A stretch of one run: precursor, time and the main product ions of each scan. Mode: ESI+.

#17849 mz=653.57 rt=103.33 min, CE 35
383.39 / 100%; 635.15 / 55%; 401.26 / 34%; 200.98 / 32%; 635.89 / 24%; 215.04 / 21%; 341.22 / 21%; 389.20 / 20%; 333.27 / 19%; 355.21 / 19%; 232.95 / 15%; 369.18 / 13%; 327.36 / 13%; 371.32 / 11%; 323.27 / 11%; 351.00 / 10%; 373.28 / 10%; 219.06 / 10%; 313.31 / 9%; 190.90 / 9%; 319.16 / 9%; 407.26 / 7%

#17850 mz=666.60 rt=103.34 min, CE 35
650.12 / 100%; 650.85 / 69%; 626.44 / 39%; 622.69 / 38%; 643.20 / 17%; 430.35 / 14%; 644.26 / 14%; 389.45 / 12%; 510.61 / 12%; 310.66 / 12%; 371.80 / 12%; 623.61 / 11%; 391.00 / 10%; 632.61 / 10%; 423.18 / 9%; 625.41 / 8%; 605.44 / 7%; 619.58 / 7%; 419.36 / 7%; 636.53 / 7%; 417.69 / 7%; 503.46 / 7%

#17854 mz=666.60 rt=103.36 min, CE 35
647.96 / 100%; 648.74 / 33%; 610.31 / 19%; 606.46 / 10%; 649.79 / 10%; 335.59 / 9%; 580.66 / 8%; 419.33 / 8%; 553.15 / 8%; 634.43 / 7%; 585.51 / 7%; 630.83 / 6%; 561.75 / 6%; 324.12 / 6%; 588.69 / 6%; 478.46 / 6%; 460.49 / 5%; 334.61 / 5%; 554.35 / 5%; 602.99 / 5%; 548.57 / 4%; 453.15 / 4%

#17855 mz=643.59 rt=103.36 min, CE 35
335.54 / 100%; 625.45 / 80%; 336.43 / 34%; 565.37 / 19%; 583.49 / 18%; 598.00 / 14%; 626.39 / 12%; 527.37 / 11%; 607.20 / 11%; 597.18 / 10%; 601.25 / 9%; 319.47 / 9%; 309.37 / 8%; 562.51 / 7%; 327.22 / 7%; 643.41 / 6%; 184.49 / 6%; 232.11 / 6%; 587.85 / 6%; 579.44 / 6%; 439.39 / 5%; 437.39 / 5%

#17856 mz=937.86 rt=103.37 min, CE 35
417.12 / 100%; 431.10 / 59%; 418.16 / 43%; 685.66 / 19%; 669.20 / 17%; 686.62 / 16%; 435.15 / 16%; 433.24 / 12%; 449.23 / 11%; 415.26 / 11%; 920.27 / 10%; 458.27 / 8%; 459.12 / 7%; 450.33 / 6%; 432.17 / 6%; 387.60 / 6%; 893.67 / 6%; 921.06 / 5%; 744.39 / 4%; 375.25 / 4%; 921.78 / 3%; 465.85 / 3%

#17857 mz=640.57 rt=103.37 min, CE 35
389.43 / 100%; 594.72 / 69%; 621.88 / 65%; 407.05 / 64%; 622.61 / 60%; 282.40 / 56%; 390.44 / 46%; 333.46 / 43%; 369.36 / 36%; 408.02 / 33%; 388.76 / 24%; 370.44 / 24%; 371.24 / 21%; 406.45 / 18%; 372.45 / 17%; 249.02 / 13%; 205.17 / 13%; 218.91 / 10%; 299.13 / 10%; 387.26 / 10%; 611.47 / 9%; 265.39 / 9%

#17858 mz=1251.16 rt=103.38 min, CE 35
1233.83 / 100%; 995.66 / 52%; 981.61 / 26%; 743.48 / 14%; 1013.32 / 7%

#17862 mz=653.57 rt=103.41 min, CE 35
383.31 / 100%; 401.20 / 36%; 384.41 / 27%; 389.27 / 21%; 201.01 / 20%; 369.34 / 20%; 215.03 / 18%; 406.94 / 17%; 636.59 / 16%; 635.49 / 15%; 355.32 / 14%; 333.20 / 12%; 402.19 / 12%; 327.20 / 11%; 313.18 / 10%; 229.15 / 10%; 341.20 / 10%; 233.17 / 9%; 218.91 / 9%; 373.44 / 8%; 190.95 / 8%; 390.13 / 8%

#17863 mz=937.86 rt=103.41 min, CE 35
417.12 / 100%; 431.24 / 74%; 457.93 / 20%; 685.68 / 18%; 433.27 / 15%; 430.62 / 13%; 435.30 / 12%; 589.87 / 11%; 659.52 / 10%; 727.71 / 10%; 919.25 / 10%; 837.67 / 8%; 920.24 / 7%; 855.47 / 6%; 757.32 / 6%; 669.34 / 6%; 859.77 / 5%; 401.10 / 5%; 687.27 / 5%; 629.48 / 5%; 474.57 / 5%; 472.26 / 4%

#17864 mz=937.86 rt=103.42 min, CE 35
417.23 / 100%; 431.11 / 59%; 435.06 / 28%; 418.19 / 22%; 685.59 / 22%; 686.75 / 18%; 458.12 / 15%; 415.06 / 14%; 670.36 / 13%; 432.06 / 12%; 449.25 / 10%; 472.26 / 9%; 669.51 / 8%; 668.66 / 6%; 922.35 / 6%; 413.35 / 5%; 606.38 / 4%; 387.13 / 4%; 436.32 / 4%; 450.23 / 4%; 699.99 / 3%; 416.08 / 3%

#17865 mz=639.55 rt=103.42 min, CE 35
622.59 / 100%; 389.27 / 97%; 621.47 / 89%; 390.42 / 78%; 407.77 / 70%; 406.64 / 65%; 594.52 / 56%; 282.36 / 54%; 388.32 / 43%; 333.46 / 42%; 369.33 / 33%; 611.46 / 26%; 387.00 / 24%; 372.39 / 22%; 370.18 / 22%; 371.14 / 19%; 250.27 / 16%; 612.67 / 12%; 595.32 / 11%; 430.29 / 11%; 580.53 / 11%; 564.51 / 10%

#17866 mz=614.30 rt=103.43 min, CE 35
595.61 / 100%; 596.71 / 31%; 282.35 / 20%; 307.59 / 13%; 331.32 / 11%; 283.41 / 8%; 597.44 / 7%; 582.33 / 7%; 485.57 / 7%; 581.63 / 6%; 585.73 / 6%; 201.22 / 6%; 586.50 / 5%; 447.16 / 5%; 458.36 / 5%; 541.25 / 5%; 349.35 / 4%; 269.23 / 4%; 415.42 / 4%; 499.62 / 4%; 567.63 / 4%; 578.64 / 4%

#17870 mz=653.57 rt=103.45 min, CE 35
383.35 / 100%; 401.19 / 37%; 384.40 / 37%; 636.52 / 36%; 200.94 / 25%; 355.27 / 24%; 215.01 / 19%; 389.31 / 18%; 233.08 / 16%; 369.31 / 15%; 229.05 / 14%; 243.13 / 12%; 635.59 / 12%; 406.85 / 10%; 218.94 / 9%; 371.34 / 9%; 370.24 / 8%; 257.24 / 8%; 373.57 / 8%; 247.26 / 8%; 191.02 / 7%; 327.43 / 7%

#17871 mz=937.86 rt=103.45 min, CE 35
417.10 / 100%; 431.15 / 95%; 685.46 / 36%; 433.15 / 21%; 669.32 / 21%; 449.33 / 21%; 919.50 / 21%; 435.25 / 20%; 920.16 / 11%; 877.57 / 9%; 458.17 / 7%; 415.17 / 7%; 357.28 / 6%; 677.30 / 6%; 634.44 / 5%; 429.23 / 5%; 319.08 / 5%; 551.25 / 4%; 337.26 / 4%; 295.28 / 4%; 727.42 / 4%; 333.15 / 3%

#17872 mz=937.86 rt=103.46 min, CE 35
417.09 / 100%; 431.15 / 68%; 418.20 / 53%; 449.11 / 20%; 685.53 / 18%; 435.14 / 17%; 432.27 / 16%; 434.37 / 11%; 669.28 / 10%; 458.15 / 8%; 344.24 / 8%; 377.20 / 7%; 450.23 / 7%; 686.82 / 7%; 670.36 / 7%; 848.79 / 6%; 473.15 / 6%; 896.15 / 6%; 433.28 / 6%; 850.10 / 6%; 472.43 / 5%; 319.57 / 5%

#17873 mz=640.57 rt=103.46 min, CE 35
622.58 / 100%; 389.28 / 92%; 594.64 / 59%; 621.47 / 59%; 406.77 / 53%; 282.32 / 46%; 390.31 / 40%; 369.33 / 33%; 333.40 / 22%; 407.81 / 21%; 611.54 / 19%; 371.19 / 16%; 387.30 / 15%; 546.33 / 14%; 609.26 / 11%; 388.34 / 10%; 452.18 / 9%; 411.60 / 8%; 190.92 / 8%; 426.53 / 8%; 373.23 / 8%; 265.34 / 7%

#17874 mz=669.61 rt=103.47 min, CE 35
651.76 / 100%; 650.75 / 58%; 627.55 / 37%; 310.27 / 29%; 624.23 / 26%; 623.60 / 24%; 493.57 / 21%; 633.63 / 17%; 622.68 / 14%; 669.85 / 13%; 489.00 / 13%; 546.22 / 12%; 615.49 / 12%; 415.34 / 11%; 311.26 / 10%; 458.72 / 10%; 471.54 / 10%; 521.28 / 9%; 417.24 / 9%; 419.19 / 9%; 626.76 / 9%; 377.60 / 8%

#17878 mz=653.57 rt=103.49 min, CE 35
383.35 / 100%; 401.16 / 33%; 201.06 / 25%; 384.44 / 18%; 635.61 / 17%; 215.14 / 17%; 636.55 / 17%; 389.39 / 16%; 355.28 / 14%; 369.26 / 13%; 312.93 / 10%; 229.03 / 9%; 341.22 / 9%; 402.34 / 8%; 406.88 / 8%; 190.93 / 8%; 319.19 / 8%; 219.05 / 7%; 232.91 / 7%; 371.23 / 7%; 351.06 / 6%; 356.39 / 6%

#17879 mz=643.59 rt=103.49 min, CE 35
626.48 / 100%; 335.69 / 50%; 337.50 / 20%; 581.17 / 16%; 336.39 / 16%; 595.36 / 16%; 314.40 / 15%; 627.39 / 15%; 487.28 / 13%; 582.19 / 12%; 612.91 / 12%; 309.44 / 12%; 584.77 / 12%; 515.04 / 11%; 479.31 / 11%; 586.67 / 10%; 576.67 / 10%; 490.25 / 10%; 508.07 / 9%; 500.60 / 9%; 600.67 / 9%; 308.43 / 8%

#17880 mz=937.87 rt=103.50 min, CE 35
417.10 / 100%; 431.07 / 48%; 685.56 / 21%; 435.07 / 18%; 449.20 / 17%; 937.88 / 15%; 433.18 / 11%; 920.04 / 10%; 415.27 / 8%; 891.96 / 7%; 607.72 / 5%; 795.79 / 5%; 625.51 / 5%; 606.57 / 4%; 471.94 / 4%; 458.12 / 4%; 303.01 / 3%

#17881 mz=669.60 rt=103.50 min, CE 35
651.01 / 100%; 651.83 / 71%; 622.76 / 68%; 310.30 / 58%; 623.76 / 28%; 627.74 / 27%; 311.44 / 20%; 293.31 / 16%; 595.27 / 15%; 431.46 / 14%; 645.46 / 13%; 626.54 / 12%; 437.24 / 12%; 593.88 / 11%; 641.28 / 11%; 353.47 / 11%; 605.42 / 10%; 383.32 / 10%; 283.12 / 10%; 355.69 / 9%; 643.06 / 9%; 479.19 / 9%

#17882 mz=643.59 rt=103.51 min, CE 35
627.16 / 100%; 627.81 / 100%; 609.53 / 54%; 513.45 / 27%; 335.47 / 27%; 463.26 / 23%; 583.31 / 22%; 473.44 / 22%; 557.33 / 22%; 573.48 / 21%; 585.55 / 21%; 397.32 / 19%; 587.49 / 19%; 625.43 / 18%; 185.06 / 16%; 449.46 / 15%; 236.84 / 15%; 379.38 / 15%; 279.30 / 15%; 534.83 / 14%; 355.39 / 14%; 337.34 / 14%

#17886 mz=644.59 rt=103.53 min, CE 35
626.65 / 100%; 336.42 / 39%; 608.78 / 36%; 556.45 / 26%; 616.29 / 25%; 625.98 / 25%; 335.47 / 23%; 629.65 / 20%; 602.41 / 19%; 598.48 / 18%; 543.60 / 16%; 600.62 / 14%; 227.46 / 13%; 285.25 / 11%; 570.17 / 11%; 588.89 / 11%; 284.06 / 11%; 416.34 / 11%; 230.74 / 10%; 465.01 / 10%; 326.84 / 10%; 544.60 / 10%

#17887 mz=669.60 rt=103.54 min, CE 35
650.73 / 100%; 651.69 / 88%; 310.24 / 57%; 623.62 / 49%; 622.64 / 34%; 627.49 / 30%; 493.37 / 25%; 339.42 / 22%; 581.56 / 20%; 483.36 / 19%; 487.42 / 19%; 361.30 / 18%; 453.63 / 18%; 598.10 / 16%; 633.36 / 15%; 293.26 / 14%; 626.77 / 13%; 351.06 / 13%; 311.65 / 12%; 521.32 / 11%; 525.18 / 11%; 201.28 / 11%

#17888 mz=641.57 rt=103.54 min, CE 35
623.64 / 100%; 282.33 / 96%; 622.85 / 84%; 333.37 / 61%; 334.39 / 44%; 389.21 / 30%; 406.88 / 27%; 569.60 / 27%; 407.99 / 25%; 565.17 / 24%; 283.28 / 22%; 605.85 / 21%; 190.74 / 19%; 595.97 / 19%; 194.09 / 17%; 305.27 / 17%; 335.30 / 16%; 553.01 / 16%; 309.83 / 16%; 641.32 / 15%; 390.35 / 15%; 414.44 / 14%

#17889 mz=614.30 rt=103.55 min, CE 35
595.74 / 100%; 282.22 / 31%; 283.35 / 30%; 595.13 / 25%; 596.53 / 23%; 572.16 / 10%; 307.28 / 10%; 397.13 / 10%; 577.83 / 10%; 581.54 / 8%; 578.64 / 8%; 254.91 / 8%; 555.79 / 6%; 465.55 / 6%; 370.28 / 6%; 567.52 / 5%; 514.56 / 5%; 525.59 / 5%; 540.74 / 5%; 407.21 / 5%; 193.05 / 5%; 333.74 / 4%

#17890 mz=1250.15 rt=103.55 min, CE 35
995.80 / 100%; 1234.03 / 97%; 981.66 / 44%; 998.04 / 20%; 1213.27 / 15%; 1013.46 / 13%; 903.48 / 12%; 1035.47 / 12%; 1193.30 / 11%; 1249.95 / 11%; 771.84 / 9%; 651.01 / 9%; 1012.03 / 6%; 1020.41 / 5%; 782.57 / 5%; 883.95 / 5%; 1021.70 / 5%; 971.62 / 5%; 730.17 / 4%; 1014.62 / 4%; 1199.22 / 4%; 761.13 / 4%

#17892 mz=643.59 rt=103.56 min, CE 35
626.29 / 100%; 336.45 / 74%; 335.37 / 37%; 608.78 / 30%; 384.88 / 18%; 559.69 / 17%; 627.64 / 15%; 598.54 / 14%; 511.34 / 13%; 422.50 / 13%; 326.18 / 12%; 591.28 / 12%; 334.09 / 12%; 535.14 / 11%; 223.09 / 11%; 586.51 / 10%; 430.15 / 10%; 545.68 / 10%; 437.32 / 10%; 527.36 / 8%; 599.55 / 8%; 607.48 / 8%

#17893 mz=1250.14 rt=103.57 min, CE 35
1233.89 / 100%; 995.67 / 51%; 981.60 / 26%; 743.41 / 15%; 1013.42 / 8%; 729.45 / 3%

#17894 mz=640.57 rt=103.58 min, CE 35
623.49 / 100%; 390.73 / 56%; 595.75 / 55%; 594.77 / 40%; 333.34 / 40%; 282.30 / 33%; 334.53 / 29%; 565.16 / 27%; 283.08 / 26%; 547.01 / 25%; 409.09 / 23%; 599.57 / 23%; 407.15 / 23%; 371.89 / 22%; 622.39 / 19%; 389.38 / 18%; 431.12 / 16%; 319.40 / 16%; 493.39 / 15%; 299.38 / 13%; 335.41 / 13%; 377.14 / 12%

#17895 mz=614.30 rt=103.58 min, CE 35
595.62 / 100%; 283.40 / 44%; 282.25 / 42%; 596.59 / 34%; 307.40 / 15%; 586.04 / 9%; 333.27 / 8%; 567.61 / 7%; 305.36 / 7%; 379.43 / 7%; 556.68 / 6%; 279.73 / 6%; 578.73 / 6%; 415.07 / 5%; 555.53 / 5%; 237.31 / 5%; 331.38 / 5%; 255.97 / 5%; 370.53 / 5%; 554.53 / 4%; 357.48 / 4%; 585.27 / 4%

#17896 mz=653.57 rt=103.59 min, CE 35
384.25 / 100%; 383.27 / 53%; 385.29 / 39%; 637.47 / 38%; 201.11 / 27%; 402.34 / 26%; 219.32 / 18%; 390.36 / 17%; 389.30 / 17%; 356.20 / 17%; 370.34 / 16%; 371.31 / 16%; 202.06 / 14%; 407.97 / 14%; 215.07 / 14%; 403.48 / 13%; 401.31 / 13%; 333.27 / 13%; 342.23 / 13%; 314.00 / 12%; 369.34 / 12%; 419.93 / 12%

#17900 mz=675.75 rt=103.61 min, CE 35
657.46 / 100%; 283.42 / 29%; 639.43 / 25%; 284.51 / 23%; 587.52 / 13%; 615.52 / 12%; 251.48 / 11%; 520.12 / 9%; 310.23 / 8%; 575.68 / 8%; 613.58 / 7%; 405.80 / 7%; 631.75 / 7%; 399.25 / 7%; 643.88 / 7%; 361.30 / 7%; 573.43 / 7%; 234.99 / 6%; 612.26 / 6%; 458.30 / 6%; 315.19 / 6%; 503.47 / 6%

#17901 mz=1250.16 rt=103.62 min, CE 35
1233.92 / 100%; 995.81 / 53%; 981.64 / 26%; 743.43 / 12%; 995.20 / 9%; 1013.54 / 8%; 1233.30 / 8%; 729.32 / 4%

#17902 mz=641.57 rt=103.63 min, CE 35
623.55 / 100%; 595.19 / 47%; 282.22 / 44%; 622.77 / 42%; 333.45 / 40%; 391.33 / 38%; 624.49 / 36%; 556.18 / 34%; 597.73 / 32%; 583.46 / 30%; 283.41 / 28%; 334.73 / 24%; 435.28 / 24%; 335.43 / 23%; 390.31 / 21%; 567.48 / 21%; 612.56 / 21%; 409.30 / 19%; 481.06 / 18%; 269.49 / 18%; 565.37 / 17%; 271.04 / 16%

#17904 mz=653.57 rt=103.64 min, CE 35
384.30 / 100%; 637.67 / 57%; 383.22 / 56%; 402.22 / 34%; 385.27 / 27%; 201.03 / 26%; 636.49 / 23%; 401.15 / 23%; 371.32 / 20%; 407.69 / 19%; 204.92 / 18%; 390.31 / 18%; 334.17 / 17%; 356.30 / 17%; 333.17 / 14%; 370.45 / 14%; 369.23 / 13%; 359.21 / 13%; 202.09 / 13%; 186.94 / 13%; 389.42 / 12%; 343.36 / 11%

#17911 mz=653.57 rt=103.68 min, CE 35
383.38 / 100%; 635.52 / 47%; 401.08 / 36%; 634.63 / 33%; 201.08 / 27%; 355.31 / 18%; 389.21 / 17%; 219.06 / 16%; 215.01 / 14%; 257.20 / 14%; 371.26 / 12%; 327.20 / 11%; 406.93 / 10%; 369.36 / 9%; 313.20 / 9%; 350.81 / 9%; 333.21 / 9%; 229.10 / 9%; 204.99 / 8%; 323.04 / 8%; 341.25 / 6%; 284.99 / 6%

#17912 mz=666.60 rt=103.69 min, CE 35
650.59 / 100%; 626.67 / 62%; 310.29 / 59%; 622.61 / 47%; 643.60 / 30%; 625.74 / 29%; 632.49 / 23%; 649.70 / 22%; 417.31 / 14%; 608.24 / 13%; 275.19 / 13%; 620.40 / 12%; 571.68 / 12%; 389.34 / 11%; 577.59 / 9%; 370.56 / 9%; 519.65 / 9%; 639.70 / 9%; 407.03 / 9%; 505.04 / 8%; 305.02 / 8%; 508.31 / 7%

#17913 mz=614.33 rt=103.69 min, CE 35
595.69 / 100%; 282.28 / 40%; 283.28 / 30%; 596.68 / 25%; 284.33 / 12%; 568.55 / 11%; 307.41 / 9%; 572.46 / 6%; 585.47 / 6%; 308.46 / 5%; 586.36 / 5%; 532.94 / 5%; 558.55 / 5%; 571.66 / 5%; 267.21 / 5%; 372.40 / 5%; 305.33 / 4%; 526.52 / 4%; 306.39 / 3%; 541.55 / 3%; 567.47 / 3%; 404.11 / 3%

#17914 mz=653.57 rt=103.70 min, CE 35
384.29 / 100%; 637.44 / 83%; 383.32 / 61%; 385.31 / 53%; 401.21 / 28%; 402.33 / 26%; 201.05 / 21%; 203.00 / 19%; 390.34 / 18%; 403.37 / 17%; 389.13 / 17%; 216.13 / 16%; 371.47 / 16%; 372.24 / 16%; 215.09 / 15%; 333.32 / 14%; 374.30 / 13%; 356.15 / 13%; 202.04 / 12%; 373.37 / 12%; 217.24 / 12%; 313.39 / 11%

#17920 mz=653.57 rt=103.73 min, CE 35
383.33 / 100%; 401.16 / 35%; 635.57 / 34%; 634.79 / 34%; 389.23 / 25%; 201.13 / 24%; 333.32 / 15%; 355.33 / 14%; 369.17 / 10%; 341.25 / 9%; 233.13 / 9%; 215.01 / 8%; 186.95 / 7%; 407.23 / 7%; 299.27 / 7%; 313.37 / 6%; 229.24 / 6%; 373.39 / 6%; 406.58 / 6%; 607.14 / 6%; 219.01 / 6%; 350.71 / 5%

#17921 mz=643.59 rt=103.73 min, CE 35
335.44 / 100%; 625.14 / 69%; 643.74 / 40%; 625.77 / 38%; 336.42 / 35%; 581.81 / 21%; 607.49 / 19%; 471.27 / 18%; 609.23 / 17%; 585.48 / 17%; 483.30 / 15%; 509.49 / 13%; 552.31 / 12%; 597.60 / 12%; 599.45 / 12%; 445.44 / 11%; 555.59 / 10%; 386.73 / 10%; 397.41 / 9%; 511.64 / 9%; 416.40 / 9%; 350.17 / 9%

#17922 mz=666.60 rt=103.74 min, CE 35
650.67 / 100%; 622.76 / 58%; 626.52 / 52%; 310.39 / 21%; 649.51 / 20%; 389.40 / 12%; 643.66 / 11%; 559.42 / 10%; 613.20 / 9%; 312.41 / 9%; 295.32 / 8%; 580.46 / 8%; 480.19 / 8%; 311.37 / 8%; 308.55 / 7%; 283.27 / 7%; 309.78 / 7%; 639.79 / 7%; 365.40 / 6%; 338.19 / 6%; 605.75 / 6%; 401.54 / 6%

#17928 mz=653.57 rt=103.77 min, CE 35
383.37 / 100%; 635.68 / 32%; 401.21 / 19%; 389.27 / 19%; 355.37 / 15%; 341.25 / 15%; 634.70 / 14%; 201.06 / 13%; 187.16 / 11%; 369.31 / 10%; 215.09 / 10%; 219.00 / 9%; 333.28 / 9%; 371.48 / 8%; 229.10 / 7%; 406.65 / 7%; 373.22 / 7%; 243.10 / 6%; 327.29 / 6%; 345.00 / 6%; 190.99 / 5%; 319.20 / 5%

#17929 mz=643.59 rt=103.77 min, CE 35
335.38 / 100%; 625.47 / 89%; 571.57 / 36%; 583.32 / 35%; 609.43 / 20%; 502.45 / 20%; 336.74 / 17%; 308.56 / 17%; 594.30 / 17%; 397.40 / 17%; 295.20 / 16%; 597.44 / 16%; 407.42 / 15%; 334.66 / 14%; 626.51 / 14%; 557.13 / 14%; 446.11 / 13%; 539.72 / 13%; 293.01 / 13%; 513.17 / 12%; 441.58 / 12%; 268.02 / 11%

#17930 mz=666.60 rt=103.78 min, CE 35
622.76 / 100%; 310.36 / 68%; 650.76 / 62%; 626.69 / 52%; 649.85 / 47%; 643.82 / 36%; 389.48 / 27%; 283.31 / 18%; 619.66 / 17%; 580.58 / 15%; 198.01 / 15%; 583.36 / 15%; 275.50 / 14%; 556.34 / 13%; 466.51 / 12%; 632.51 / 12%; 625.36 / 12%; 610.41 / 11%; 478.48 / 11%; 293.12 / 11%; 546.36 / 11%; 651.57 / 10%

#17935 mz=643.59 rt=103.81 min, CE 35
335.40 / 100%; 625.59 / 97%; 585.31 / 30%; 579.71 / 22%; 615.63 / 20%; 555.49 / 19%; 597.86 / 19%; 507.33 / 18%; 397.82 / 16%; 387.44 / 15%; 497.51 / 15%; 308.46 / 14%; 390.34 / 12%; 565.84 / 12%; 608.53 / 12%; 601.85 / 12%; 336.56 / 11%; 549.53 / 11%; 309.31 / 11%; 607.38 / 11%; 567.58 / 10%; 529.57 / 9%

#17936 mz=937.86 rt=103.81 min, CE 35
417.17 / 100%; 431.19 / 45%; 435.12 / 34%; 685.71 / 18%; 418.17 / 17%; 458.24 / 16%; 920.26 / 11%; 669.74 / 10%; 921.00 / 10%; 415.27 / 9%; 432.04 / 9%; 687.43 / 8%; 436.21 / 7%; 433.19 / 7%; 449.13 / 6%; 473.35 / 6%; 643.31 / 6%; 448.38 / 5%; 447.21 / 5%; 938.17 / 5%; 355.26 / 4%; 686.46 / 4%

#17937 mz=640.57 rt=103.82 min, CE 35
622.61 / 100%; 594.62 / 74%; 333.53 / 67%; 282.28 / 50%; 283.24 / 25%; 595.42 / 25%; 621.34 / 20%; 387.27 / 20%; 247.22 / 19%; 407.58 / 19%; 406.68 / 18%; 605.15 / 17%; 580.82 / 15%; 611.70 / 14%; 545.44 / 13%; 640.80 / 13%; 623.79 / 13%; 564.35 / 11%; 389.27 / 10%; 390.28 / 10%; 524.46 / 9%; 551.60 / 9%

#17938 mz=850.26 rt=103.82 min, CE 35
831.68 / 100%; 282.28 / 91%; 519.41 / 75%; 281.63 / 71%; 832.68 / 41%; 677.60 / 37%; 419.44 / 36%; 503.60 / 32%; 417.74 / 31%; 563.70 / 29%; 568.77 / 25%; 636.66 / 24%; 635.38 / 24%; 575.33 / 22%; 759.74 / 20%; 813.48 / 17%; 791.36 / 17%; 623.18 / 16%; 285.14 / 16%; 805.87 / 14%; 323.07 / 14%; 720.64 / 13%

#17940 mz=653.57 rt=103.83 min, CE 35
383.28 / 100%; 384.45 / 43%; 401.09 / 38%; 355.19 / 26%; 201.08 / 25%; 636.61 / 22%; 215.07 / 21%; 218.98 / 19%; 635.76 / 17%; 389.25 / 17%; 369.41 / 15%; 205.06 / 15%; 190.77 / 13%; 402.18 / 12%; 407.03 / 11%; 341.42 / 11%; 271.24 / 10%; 232.99 / 9%; 371.34 / 9%; 313.21 / 9%; 247.06 / 8%; 327.25 / 8%

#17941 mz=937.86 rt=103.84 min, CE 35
417.20 / 100%; 431.18 / 74%; 685.48 / 26%; 449.12 / 21%; 435.24 / 17%; 432.90 / 14%; 918.94 / 10%; 458.22 / 8%; 937.86 / 8%; 415.02 / 7%; 433.51 / 6%; 459.37 / 6%; 719.66 / 5%; 317.16 / 5%; 892.10 / 4%; 284.27 / 4%; 485.10 / 4%; 400.07 / 3%; 302.94 / 3%; 357.31 / 3%; 713.53 / 3%; 510.88 / 3%

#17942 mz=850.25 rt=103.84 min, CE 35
831.73 / 100%; 832.81 / 43%; 519.46 / 41%; 849.87 / 26%; 595.29 / 25%; 282.40 / 25%; 770.73 / 22%; 635.66 / 22%; 281.34 / 16%; 715.63 / 14%; 574.11 / 13%; 789.60 / 11%; 653.75 / 11%; 716.55 / 10%; 327.29 / 10%; 566.16 / 10%; 769.76 / 10%; 690.03 / 9%; 283.34 / 9%; 707.32 / 8%; 265.09 / 8%; 643.64 / 6%

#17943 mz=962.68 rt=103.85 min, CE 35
962.84 / 100%; 926.02 / 87%; 643.41 / 70%; 901.98 / 69%; 548.35 / 57%; 709.79 / 56%; 945.73 / 54%; 730.24 / 50%; 709.04 / 49%; 587.62 / 49%; 927.13 / 45%; 847.58 / 38%; 711.06 / 37%; 667.76 / 35%; 906.66 / 32%; 872.97 / 29%; 900.62 / 28%; 934.13 / 25%; 559.58 / 22%; 329.35 / 21%; 818.86 / 20%; 487.71 / 20%

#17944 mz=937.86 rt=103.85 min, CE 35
417.12 / 100%; 431.09 / 50%; 418.07 / 23%; 685.65 / 21%; 458.27 / 19%; 435.11 / 17%; 449.23 / 15%; 699.59 / 10%; 432.32 / 9%; 850.84 / 8%; 669.33 / 6%; 784.24 / 6%; 920.12 / 6%; 472.56 / 5%; 687.48 / 4%; 797.91 / 4%; 902.69 / 4%; 728.79 / 4%; 673.70 / 4%; 452.52 / 4%; 892.20 / 4%; 657.76 / 4%

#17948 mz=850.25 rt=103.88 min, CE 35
282.27 / 100%; 831.75 / 89%; 636.13 / 39%; 519.61 / 36%; 832.51 / 31%; 573.42 / 26%; 447.36 / 22%; 310.52 / 22%; 675.27 / 19%; 833.37 / 17%; 612.33 / 16%; 516.55 / 16%; 849.86 / 15%; 280.90 / 15%; 592.60 / 15%; 763.99 / 14%; 677.46 / 14%; 658.82 / 13%; 770.90 / 13%; 547.46 / 13%; 770.06 / 12%; 281.50 / 12%

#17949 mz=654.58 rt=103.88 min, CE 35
383.28 / 100%; 384.39 / 40%; 401.15 / 35%; 201.03 / 30%; 389.26 / 23%; 215.09 / 17%; 355.22 / 16%; 369.37 / 16%; 406.93 / 16%; 635.69 / 16%; 402.14 / 16%; 341.21 / 12%; 219.08 / 12%; 187.02 / 12%; 636.63 / 12%; 229.12 / 11%; 232.98 / 11%; 373.32 / 10%; 204.97 / 9%; 390.27 / 9%; 356.32 / 9%; 285.26 / 9%

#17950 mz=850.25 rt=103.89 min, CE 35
833.65 / 100%; 657.43 / 52%; 741.33 / 25%; 639.73 / 22%; 417.75 / 21%; 819.22 / 21%; 735.47 / 20%; 282.32 / 20%; 720.32 / 20%; 563.01 / 19%; 341.31 / 19%; 432.40 / 18%; 675.41 / 17%; 545.61 / 16%; 791.81 / 15%; 487.22 / 15%; 602.47 / 14%; 287.43 / 14%; 752.66 / 14%; 589.56 / 14%; 281.16 / 12%; 634.05 / 12%

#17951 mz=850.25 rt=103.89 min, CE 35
833.35 / 100%; 783.71 / 77%; 832.62 / 53%; 281.24 / 48%; 445.36 / 40%; 523.18 / 40%; 741.78 / 36%; 688.57 / 36%; 779.41 / 36%; 520.19 / 35%; 283.00 / 35%; 292.87 / 34%; 750.22 / 33%; 670.04 / 33%; 377.45 / 32%; 794.01 / 30%; 683.19 / 28%; 731.09 / 26%; 761.65 / 26%; 599.74 / 26%; 790.67 / 25%; 407.43 / 24%

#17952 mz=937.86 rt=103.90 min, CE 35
417.19 / 100%; 431.18 / 83%; 937.78 / 38%; 685.49 / 21%; 920.13 / 20%; 435.08 / 20%; 472.10 / 16%; 451.38 / 10%; 432.98 / 9%; 783.43 / 8%; 449.29 / 7%; 837.54 / 6%; 361.25 / 6%; 400.99 / 5%; 751.35 / 5%; 840.98 / 5%; 903.41 / 5%; 699.36 / 5%; 807.51 / 4%; 625.36 / 4%; 849.79 / 4%; 337.10 / 4%

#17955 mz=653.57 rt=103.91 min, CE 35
383.31 / 100%; 201.07 / 31%; 384.33 / 25%; 401.06 / 25%; 215.03 / 21%; 636.51 / 17%; 355.28 / 15%; 369.33 / 15%; 218.94 / 14%; 407.05 / 13%; 389.37 / 12%; 371.14 / 11%; 402.29 / 10%; 229.15 / 8%; 204.92 / 8%; 327.22 / 7%; 190.94 / 7%; 233.06 / 7%; 341.28 / 6%; 333.13 / 6%; 373.32 / 6%; 271.29 / 5%

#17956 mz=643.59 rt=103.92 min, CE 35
626.54 / 100%; 627.64 / 17%; 336.33 / 14%; 296.90 / 14%; 556.30 / 11%; 616.85 / 10%; 335.43 / 10%; 482.67 / 9%; 367.01 / 9%; 598.98 / 8%; 426.23 / 8%; 370.26 / 8%; 327.54 / 8%; 299.43 / 8%; 337.46 / 8%; 319.41 / 7%; 551.48 / 7%; 532.55 / 7%; 441.35 / 7%; 360.26 / 7%; 208.72 / 7%; 329.13 / 7%

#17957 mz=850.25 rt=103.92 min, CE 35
832.66 / 100%; 833.92 / 82%; 282.34 / 67%; 493.04 / 67%; 525.96 / 60%; 617.97 / 55%; 720.90 / 50%; 520.59 / 42%; 655.53 / 38%; 647.37 / 38%; 734.55 / 36%; 381.42 / 35%; 815.82 / 35%; 834.61 / 34%; 491.33 / 34%; 792.41 / 32%; 697.18 / 31%; 750.01 / 31%; 519.46 / 31%; 447.45 / 30%; 635.34 / 30%; 534.33 / 26%

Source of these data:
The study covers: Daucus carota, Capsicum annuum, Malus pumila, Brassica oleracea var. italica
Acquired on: LTQ-FT (Thermo Fisher Scientific)
Sample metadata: organism: Malus pumila; tissue: fruit; isolate: KDRI2022_SE62_KP001
Data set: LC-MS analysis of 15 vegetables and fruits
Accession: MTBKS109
